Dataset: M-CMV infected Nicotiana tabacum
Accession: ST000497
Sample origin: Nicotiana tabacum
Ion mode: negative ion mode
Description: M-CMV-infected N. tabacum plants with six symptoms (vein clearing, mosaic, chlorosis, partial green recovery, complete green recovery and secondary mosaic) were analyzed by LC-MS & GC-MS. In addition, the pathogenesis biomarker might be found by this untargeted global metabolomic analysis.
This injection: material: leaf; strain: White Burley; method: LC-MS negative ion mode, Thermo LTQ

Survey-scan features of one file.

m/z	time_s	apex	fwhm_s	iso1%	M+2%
877.8	344	3.0e3	6	81	-
779.7	344	2.9e3	7	-	-
415.4	344	2.8e3	5	-	-
804.6	344	2.3e3	2	-	-
555.6	344	2.0e3	10	-	-
943.0	344	1.7e3	6	-	-
174.0	344	1.7e3	3	-	-
170.2	344	1.3e3	3	-	-
910.0	344	5.2e3	10	-	-
867.5	344	5.0e3	4	-	-
525.5	344	5.0e3	2	-	-
395.1	344	4.4e3	2	-	-
90.3	344	3.6e3	4	-	-
526.6	344	3.4e3	2	-	-
676.4	344	3.2e3	3	-	-
264.4	344	2.4e3	6	-	-
479.5	344	2.1e3	4	-	-
401.7	344	1.8e3	2	-	-
434.7	344	1.8e3	7	-	-
695.5	344	1.8e3	6	-	-
528.6	344	1.5e3	8	-	-
714.0	344	1.5e3	3	-	-
865.2	344	1.2e3	4	-	-
935.3	344	4.6e3	3	-	-
767.6	344	3.5e3	2	-	-
402.3	344	3.3e3	6	-	-
649.6	344	3.2e3	2	-	-
671.7	344	2.1e3	3	-	-
657.7	344	1.5e3	3	-	-
188.1	344	1.1e3	4	-	-
416.4	345	5.3e3	2	-	-
703.6	345	5.1e3	3	49	16
936.1	345	5.0e3	5	-	-
669.7	345	4.5e3	2	-	-
893.7	345	4.2e3	3	-	-
794.8	345	3.1e3	7	-	-
795.5	345	2.6e3	10	79	-
769.7	345	2.5e3	4	-	-
823.4	345	2.2e3	4	-	-
984.6	345	2.1e3	3	-	-
910.3	345	4.5e3	5	61	-
387.5	345	4.2e3	2	-	-
433.5	345	4.1e3	4	-	-
896.3	345	3.6e3	2	-	-
817.4	345	3.2e3	5	-	-
856.4	345	3.0e3	2	-	-
308.6	345	2.0e3	4	-	-
243.2	345	1.9e3	7	-	-
541.6	345	1.9e3	4	-	-
811.5	345	1.1e3	9	-	-
994.0	346	2.5e3	3	-	-
788.9	346	2.1e3	2	-	-
550.7	346	1.4e3	11	-	-
931.7	346	1.4e3	7	-	-
613.5	346	1.4e3	8	-	-
602.5	346	4.4e3	2	26	-
858.7	346	3.3e3	7	-	-
554.6	346	2.5e3	13	-	-
314.3	346	2.4e3	7	-	-
368.3	346	1.8e3	3	-	-
813.6	346	1.6e3	10	-	-
771.6	346	1.6e3	9	-	-
538.6	346	1.5e3	27	-	-
497.5	346	1.4e3	5	-	-
174.1	346	1.3e3	13	-	-
981.7	346	1.3e3	4	-	-
439.5	346	1.2e3	8	-	-
605.5	346	9.1e2	7	-	-
900.8	347	3.7e3	3	67	-
842.7	347	3.7e3	4	-	-
683.5	347	3.4e3	4	-	-
806.5	347	3.3e3	3	-	-
381.2	347	2.9e3	2	-	-
688.4	347	2.8e3	5	-	-
881.3	347	1.9e3	5	-	-
628.8	347	1.8e3	6	-	-
696.4	347	1.8e3	3	-	-
864.4	347	1.7e3	11	-	-
918.0	347	1.6e3	4	-	-
891.1	347	1.3e3	4	-	-
377.3	347	1.2e3	6	-	-
687.8	347	4.6e3	4	-	-
801.2	347	3.8e3	1	-	-
691.5	347	2.9e3	9	-	-
906.9	347	2.5e3	5	-	-
527.5	347	2.4e3	3	-	-
918.4	347	1.2e3	5	-	-
706.7	347	9.7e2	5	-	-
642.7	348	3.6e3	5	39	-
615.5	348	3.4e3	3	-	-
866.7	348	2.6e3	1	-	-
367.4	348	2.4e3	3	-	-
545.6	348	2.3e3	8	-	-
616.6	348	2.3e3	7	-	-
608.3	348	1.6e3	3	-	-
617.6	348	1.6e3	9	-	-
267.4	348	1.4e3	25	-	-
351.5	348	5.0e3	2	-	-
641.6	348	4.6e3	3	-	-
396.2	348	4.4e3	2	-	-
895.5	348	2.9e3	5	-	-
233.3	348	2.8e3	7	-	-
393.2	348	2.2e3	3	-	-
425.6	348	2.2e3	5	-	-
689.6	348	1.9e3	5	-	-
888.5	348	1.6e3	3	-	-
379.5	348	1.6e3	4	-	-
739.6	348	1.5e3	5	-	-
551.6	348	1.4e3	7	-	-
223.1	348	1.4e3	4	-	-
674.9	348	2.6e3	6	-	-
727.6	348	2.1e3	10	-	-
421.5	348	1.9e3	4	-	-
627.5	348	1.8e3	6	-	-
882.2	348	1.7e3	3	-	-
715.7	348	1.6e3	5	-	-
391.3	348	1.6e3	14	-	-
563.9	348	1.4e3	5	-	-
781.8	348	1.2e3	3	-	-
201.3	348	1.1e3	4	-	-
919.5	348	7.7e2	6	-	-
474.9	349	4.7e3	5	-	-
343.5	349	3.5e3	4	-	-
478.5	349	2.9e3	3	-	-
803.9	349	1.9e3	3	-	-
507.6	349	1.6e3	10	-	-
910.8	349	1.5e3	6	-	-
148.1	349	1.5e3	15	-	-
614.9	349	1.4e3	4	-	-
434.7	349	1.3e3	4	-	-
509.5	349	1.2e3	5	-	-
443.4	349	1.1e3	3	-	-
650.8	349	3.3e3	6	-	-
134.2	349	2.9e3	14	-	-
711.5	349	1.6e3	4	-	-
546.8	349	1.4e3	7	-	-
214.3	349	1.4e3	12	-	-
337.5	349	1.2e3	7	-	-
737.7	349	1.1e3	6	-	-
880.6	349	1.1e3	7	-	-
892.8	349	1.1e3	3	-	-
925.8	349	1.1e3	4	-	-
757.5	349	1.1e3	7	-	-
170.1	349	1.0e3	4	-	-
939.5	350	5.2e3	10	59	-
712.7	350	5.2e3	7	52	23
789.0	350	4.8e3	2	-	-
423.5	350	4.6e3	8	-	-
310.5	350	4.1e3	2	-	-
725.7	350	2.7e3	9	-	-
731.0	350	2.2e3	3	-	-
742.7	350	2.2e3	6	-	-
703.8	350	1.9e3	3	-	-
740.8	350	1.3e3	5	-	-
610.6	350	1.2e3	4	-	-
286.7	350	9.5e2	3	-	-
690.7	350	8.5e2	5	-	-
402.0	350	4.6e3	4	-	-
655.6	350	2.5e3	4	53	-
932.0	350	2.1e3	2	-	-
837.2	350	2.0e3	8	-	-
782.6	350	1.3e3	5	-	-
384.5	351	3.2e3	4	-	-
693.6	351	3.2e3	6	-	-
371.5	351	3.1e3	6	-	-
578.8	351	2.0e3	4	-	-
609.1	351	1.9e3	2	-	-
590.7	351	1.9e3	9	-	-
931.0	351	1.5e3	4	-	-
657.6	351	1.4e3	6	-	-
114.1	351	1.3e3	9	-	-
356.3	351	5.4e3	4	-	-
849.6	351	3.2e3	5	-	-
941.8	351	2.5e3	6	-	-
684.9	351	2.4e3	4	-	-
677.9	351	2.1e3	3	-	-
827.8	351	1.9e3	6	-	-
768.5	351	1.8e3	8	-	-
686.7	351	1.4e3	5	-	-
724.7	352	4.1e3	7	-	-
787.6	352	3.9e3	3	-	-
765.2	352	2.3e3	4	-	-
990.5	352	2.1e3	4	-	-
393.6	352	2.0e3	4	-	-
889.6	352	1.7e3	5	-	-
943.9	352	1.3e3	5	-	-
707.0	352	7.3e2	3	-	-
805.5	352	4.5e3	16	-	-
702.7	352	2.5e3	12	-	-
465.5	352	2.4e3	4	-	-
895.0	352	1.4e3	2	-	-
422.7	352	9.7e2	5	-	-
307.5	352	8.8e2	4	-	-
485.4	352	5.3e3	5	-	-
406.6	352	4.9e3	9	-	-
808.4	352	3.2e3	5	70	-
909.0	352	3.0e3	4	-	-
369.5	352	2.9e3	6	-	-
781.6	352	2.3e3	9	-	-
941.5	352	1.5e3	3	-	-
904.5	352	1.5e3	6	-	-
610.0	352	1.5e3	5	-	-
922.5	352	1.1e3	4	-	-
372.8	353	4.6e3	2	-	-
767.5	353	3.4e3	5	-	-
764.7	353	2.8e3	4	-	-
828.7	353	2.8e3	5	-	-
322.5	353	1.8e3	3	-	-
328.5	353	1.6e3	2	-	-
838.4	353	1.1e3	6	-	-
327.4	353	4.1e3	4	-	-
242.4	353	3.4e3	25	-	-
806.2	353	3.0e3	8	-	-
807.4	353	2.9e3	9	-	-
341.4	353	1.5e3	13	-	-
581.7	353	1.5e3	5	-	-
395.5	354	4.5e3	8	-	-
663.7	354	2.9e3	11	-	-
809.3	354	2.9e3	4	-	-
780.7	354	2.2e3	9	-	-
294.4	354	1.4e3	14	-	-
453.7	354	1.4e3	3	-	-
917.6	354	1.3e3	6	88	-
755.7	354	1.0e3	10	-	-
947.4	354	1.0e3	3	-	-
786.6	354	9.3e2	5	-	-
666.7	354	4.5e3	7	-	-
339.4	354	2.7e3	13	-	-
567.7	354	1.6e3	10	-	-
583.7	354	1.6e3	4	-	-
507.6	354	1.2e3	10	-	-
128.1	354	8.9e2	3	-	-
629.5	354	8.3e2	2	-	-
766.6	354	8.3e2	2	-	-
701.6	355	4.8e3	27	-	-
177.2	355	1.9e3	5	-	-
232.2	355	1.8e3	4	-	-
85.0	355	1.8e3	18	-	-
303.4	355	1.8e3	5	-	-
608.6	355	1.6e3	6	-	-
771.8	355	1.3e3	3	-	-
323.4	355	1.2e3	6	-	-
430.6	355	1.2e3	3	-	-
984.5	355	1.1e3	4	-	-
130.2	355	8.8e2	4	-	-
487.6	355	7.7e2	4	-	-
779.7	355	5.1e3	5	-	-
407.2	355	2.1e3	5	-	-
580.6	355	1.7e3	2	-	-
382.7	355	1.7e3	6	-	-
889.2	355	1.3e3	4	-	-
901.7	355	1.0e3	5	-	-
920.7	355	1.0e3	4	-	-
657.8	355	8.1e2	4	-	-
909.4	356	5.2e3	12	85	-
381.6	356	2.9e3	5	-	-
409.4	356	2.4e3	4	-	-
801.7	356	1.5e3	16	-	-
438.6	356	1.3e3	8	-	-
390.2	356	1.2e3	7	-	-
618.8	356	1.1e3	5	-	-
435.5	356	1.0e3	4	-	-
543.3	356	2.9e3	3	-	-
394.7	356	2.2e3	5	-	-
521.6	356	1.7e3	13	-	-
922.2	356	1.6e3	3	-	-
549.6	356	1.5e3	17	-	-
850.7	356	1.5e3	13	-	-
553.6	356	1.3e3	5	-	-
231.2	356	1.0e3	5	-	-
412.7	356	8.6e2	7	-	-
193.2	356	8.6e2	4	-	-
494.5	357	4.2e3	2	-	-
710.3	357	2.8e3	3	-	-
805.0	357	2.4e3	3	-	-
563.7	357	2.1e3	12	-	-
411.6	357	1.8e3	12	-	-
754.7	357	1.3e3	11	-	-
911.4	357	2.7e3	6	-	-
400.7	357	2.7e3	3	-	-
842.4	357	2.4e3	5	-	-
330.2	357	2.3e3	6	-	-
270.5	357	1.5e3	5	-	-
286.5	357	1.4e3	4	-	-
787.7	357	1.4e3	2	-	-
604.7	357	1.3e3	4	-	-
689.8	357	9.4e2	6	-	-
675.7	357	2.0e3	4	-	-
474.6	357	1.9e3	12	-	-
895.4	357	1.6e3	10	-	-
493.4	357	1.0e3	5	-	-
802.8	357	8.7e2	10	-	-
849.4	358	3.0e3	6	-	-
910.6	358	2.5e3	3	-	-
182.1	358	2.1e3	21	-	-
856.5	358	2.0e3	4	-	-
898.5	358	1.7e3	2	-	-
479.3	358	1.5e3	4	-	-
614.6	358	1.5e3	2	-	-
326.7	358	1.3e3	7	-	-
631.4	358	1.3e3	9	-	-
903.0	358	1.2e3	4	-	-
888.4	358	1.2e3	6	-	-
695.6	358	5.1e3	8	54	-
383.5	358	5.1e3	3	-	-
865.6	358	1.8e3	8	-	-
491.5	358	1.6e3	6	-	-
581.4	359	4.0e3	2	-	-
659.1	359	3.3e3	3	-	-
969.5	359	2.1e3	1	-	-
170.2	359	1.6e3	8	-	-
765.7	359	1.4e3	10	-	-
376.3	359	1.4e3	3	-	-
200.2	359	1.2e3	7	-	-
826.5	359	1.0e3	4	-	-
670.8	359	4.2e3	9	-	-
883.3	359	4.2e3	7	-	-
501.5	359	4.0e3	5	-	-
582.4	359	2.6e3	3	-	-
648.8	359	2.0e3	5	45	-
635.9	359	1.8e3	9	-	-
753.7	359	1.8e3	17	-	-
688.7	359	1.6e3	8	-	-
291.4	359	1.3e3	12	-	-
342.5	359	1.1e3	5	-	-
577.7	359	1.1e3	10	-	-
625.7	359	9.4e2	4	-	-
571.6	359	8.8e2	3	-	-
686.5	359	7.9e2	3	-	-
807.7	360	4.6e3	11	-	-
596.3	360	4.3e3	2	-	-
352.2	360	3.1e3	4	-	-
505.5	360	2.2e3	5	-	-
690.7	360	1.5e3	9	-	-
768.9	360	1.2e3	5	-	-
498.5	360	1.2e3	2	-	-
880.5	360	1.2e3	5	-	-
947.6	360	9.4e2	3	-	-
551.7	360	9.1e2	3	-	-
358.6	360	4.5e3	4	-	-
437.5	360	3.7e3	15	-	-
636.4	360	3.0e3	4	-	-
420.6	360	2.6e3	14	46	-
710.7	360	2.2e3	13	-	-
315.2	360	1.8e3	5	-	-
387.3	360	1.7e3	4	-	-
906.6	360	1.7e3	3	-	-
929.9	360	1.7e3	6	-	-
893.8	360	1.6e3	3	-	-
271.3	360	1.4e3	15	-	-
657.7	360	1.3e3	7	-	-
211.2	360	1.1e3	10	-	-
106.3	361	3.2e3	3	-	-
636.9	361	2.7e3	8	-	-
711.3	361	2.6e3	3	-	-
736.7	361	2.6e3	6	57	-
575.4	361	2.2e3	6	27	-
698.7	361	1.9e3	3	-	-
144.2	361	1.7e3	9	-	-
118.1	361	1.3e3	15	-	-
128.2	361	1.2e3	4	-	-
913.2	361	1.2e3	6	-	-
415.3	361	1.2e3	5	-	-
738.7	361	1.1e3	6	-	-
251.2	361	1.0e3	16	-	-
385.5	361	9.8e2	5	-	-
944.7	361	8.8e2	6	-	-
465.7	361	5.8e2	3	-	-
858.7	361	4.7e3	4	-	-
778.6	361	3.3e3	14	-	-
419.6	361	3.0e3	9	-	-
735.6	361	2.7e3	7	-	-
407.5	361	1.9e3	8	-	-
826.8	361	1.8e3	6	46	-
692.0	361	1.6e3	3	-	-
443.4	361	1.6e3	17	-	-
897.3	361	1.4e3	3	-	-
905.3	361	1.3e3	4	-	-
483.4	361	1.2e3	4	-	-
585.4	361	1.2e3	5	-	-
809.6	361	1.1e3	11	-	-
771.8	361	1.0e3	3	-	-
221.2	361	8.8e2	4	-	-
323.4	361	8.7e2	8	-	-
453.5	361	8.4e2	4	-	-
562.7	362	4.5e3	11	-	-
431.6	362	2.5e3	5	35	-
890.8	362	2.0e3	4	-	-
888.9	362	1.6e3	5	-	-
439.5	362	1.4e3	7	-	-
541.7	362	1.1e3	5	-	-
487.5	362	1.0e3	6	-	-
160.2	362	9.9e2	5	-	-
550.7	362	8.2e2	4	-	-
922.8	362	8.0e2	4	-	-
423.5	362	5.1e3	10	34	-
643.8	362	1.7e3	6	-	-
169.1	362	1.5e3	10	-	-
484.7	362	1.3e3	5	-	-
98.1	362	9.1e2	10	-	-
